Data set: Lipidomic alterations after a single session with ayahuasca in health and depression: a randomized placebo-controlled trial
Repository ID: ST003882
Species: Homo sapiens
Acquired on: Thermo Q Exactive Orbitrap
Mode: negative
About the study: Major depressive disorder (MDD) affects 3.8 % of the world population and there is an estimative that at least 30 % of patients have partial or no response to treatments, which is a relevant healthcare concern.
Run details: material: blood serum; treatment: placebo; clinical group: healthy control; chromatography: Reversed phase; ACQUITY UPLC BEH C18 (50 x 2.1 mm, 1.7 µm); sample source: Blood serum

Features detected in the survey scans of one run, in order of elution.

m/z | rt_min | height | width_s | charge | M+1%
538.3062 | 10.31 | 2.0e5 | 14 | - | -
343.1764 | 10.31 | 1.9e5 | 5 | - | -
537.0160 | 10.31 | 1.9e5 | 4 | - | -
255.1238 | 10.31 | 1.6e5 | 10 | - | -
359.2078 | 10.31 | 1.5e5 | 6 | - | -
124.8480 | 10.31 | 1.4e5 | 9 | - | -
415.8874 | 10.32 | 3.4e5 | 11 | - | -
572.8236 | 10.32 | 2.1e5 | 11 | - | -
217.0888 | 10.32 | 2.0e5 | 40 | - | -
156.9984 | 10.32 | 2.0e5 | 21 | - | -
354.9255 | 10.33 | 2.2e5 | 9 | - | -
383.9839 | 10.33 | 2.2e5 | 4 | - | -
269.0132 | 10.33 | 2.0e5 | 17 | - | -
378.0583 | 10.33 | 1.9e5 | 26 | - | -
417.3226 | 10.33 | 1.9e5 | 14 | - | -
375.1662 | 10.33 | 1.8e5 | 11 | - | -
300.2625 | 10.33 | 1.8e5 | 12 | - | -
500.9164 | 10.33 | 1.7e5 | 6 | - | -
318.0367 | 10.34 | 3.8e5 | 46 | - | -
300.0808 | 10.34 | 3.1e5 | 16 | - | -
298.1565 | 10.34 | 2.3e5 | 26 | - | -
478.9853 | 10.34 | 2.3e5 | 14 | - | -
465.0403 | 10.34 | 1.8e5 | 16 | - | -
389.2900 | 10.34 | 1.5e5 | 6 | - | -
213.0257 | 10.36 | 3.9e5 | 77 | - | -
453.2977 | 10.36 | 3.9e5 | 8 | - | -
423.4211 | 10.36 | 3.7e5 | 28 | - | -
254.9066 | 10.36 | 2.4e5 | 20 | - | -
203.9826 | 10.36 | 2.3e5 | 20 | - | -
319.0338 | 10.36 | 2.3e5 | 29 | - | -
494.8279 | 10.36 | 2.0e5 | 12 | - | -
449.0979 | 10.36 | 1.9e5 | 5 | - | -
193.9620 | 10.36 | 1.4e5 | 6 | - | -
216.9889 | 10.37 | 2.4e5 | 6 | - | -
253.2174 | 10.37 | 2.3e5 | 46 | - | -
329.1605 | 10.37 | 2.2e5 | 28 | - | -
357.1920 | 10.37 | 2.1e5 | 26 | - | -
217.0869 | 10.37 | 2.1e5 | 6 | - | -
403.1969 | 10.37 | 2.0e5 | 8 | - | -
402.9987 | 10.38 | 2.5e5 | 7 | - | -
